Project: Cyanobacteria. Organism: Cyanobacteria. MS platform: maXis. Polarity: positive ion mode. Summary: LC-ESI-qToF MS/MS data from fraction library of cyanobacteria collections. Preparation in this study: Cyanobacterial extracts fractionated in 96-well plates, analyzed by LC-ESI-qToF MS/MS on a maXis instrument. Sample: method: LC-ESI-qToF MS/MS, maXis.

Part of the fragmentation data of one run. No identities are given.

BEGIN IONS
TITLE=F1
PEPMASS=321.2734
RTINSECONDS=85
162.9738 100
240.9855 55
180.9863 40
164.9693 20
242.9824 18
163.9766 10
258.9962 9
319.2224 6
259.9950 6
53.9519 6
END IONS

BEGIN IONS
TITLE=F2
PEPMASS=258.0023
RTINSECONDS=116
178.9469 100
134.9555 42
196.9543 29
189.1609 18
179.9633 17
256.2705 17
197.9808 14
198.9663 14
164.1178 13
180.9463 12
END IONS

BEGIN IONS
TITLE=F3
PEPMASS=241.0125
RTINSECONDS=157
162.9729 100
180.9861 36
97.0639 11
223.1329 10
161.0194 9
146.0010 8
150.0076 7
124.1202 7
210.0376 7
213.0796 7
END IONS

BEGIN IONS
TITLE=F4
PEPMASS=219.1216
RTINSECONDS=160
134.9547 100
178.9430 69
140.9963 47
160.9963 39
183.0431 33
153.0410 30
159.0354 30
159.0555 30
105.9700 29
162.9771 29
END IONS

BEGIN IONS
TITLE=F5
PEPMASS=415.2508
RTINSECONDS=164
219.1000 100
218.0791 24
220.1013 14
149.0343 10
237.1070 9
369.1176 9
280.1200 8
215.0887 7
310.1224 7
223.1864 7
END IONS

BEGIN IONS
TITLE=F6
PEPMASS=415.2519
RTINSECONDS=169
219.0981 100
220.1015 16
253.1034 12
172.0702 5
237.1104 5
185.1143 5
311.0895 4
223.0921 4
327.0485 4
179.1056 3
END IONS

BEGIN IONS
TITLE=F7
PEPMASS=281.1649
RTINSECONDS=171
279.1936 100
279.1183 90
279.1565 70
205.1297 47
248.1387 45
185.1163 43
251.1036 42
182.1062 36
109.1017 35
137.0974 35
END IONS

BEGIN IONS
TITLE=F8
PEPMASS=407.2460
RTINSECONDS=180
329.1742 100
405.1842 23
217.1242 18
189.1270 17
237.1444 15
165.0922 15
221.1525 15
318.1845 14
337.0713 14
390.2417 13
END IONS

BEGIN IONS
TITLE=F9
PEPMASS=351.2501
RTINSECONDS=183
349.1973 100
349.1624 47
242.1197 17
261.1487 16
259.1332 15
285.1252 13
192.0898 13
117.0710 12
50.9870 10
139.0765 10
END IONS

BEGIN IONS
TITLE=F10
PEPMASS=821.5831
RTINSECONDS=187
387.1741 100
338.1537 74
373.1229 69
469.2085 65
503.2980 64
419.2294 61
819.4481 60
488.2968 57
463.2112 54
513.2327 53
END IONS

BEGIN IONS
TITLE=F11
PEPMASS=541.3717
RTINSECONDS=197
363.2241 100
539.2740 100
477.3144 73
447.3024 68
303.1354 66
433.2882 64
481.2633 64
432.0953 63
279.1546 61
538.2891 60
END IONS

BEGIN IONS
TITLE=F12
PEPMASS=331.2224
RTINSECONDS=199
329.1721 100
219.2083 14
313.1733 11
251.1573 11
200.1066 10
273.1440 10
285.1848 9
293.1675 9
219.1406 9
113.0622 8
END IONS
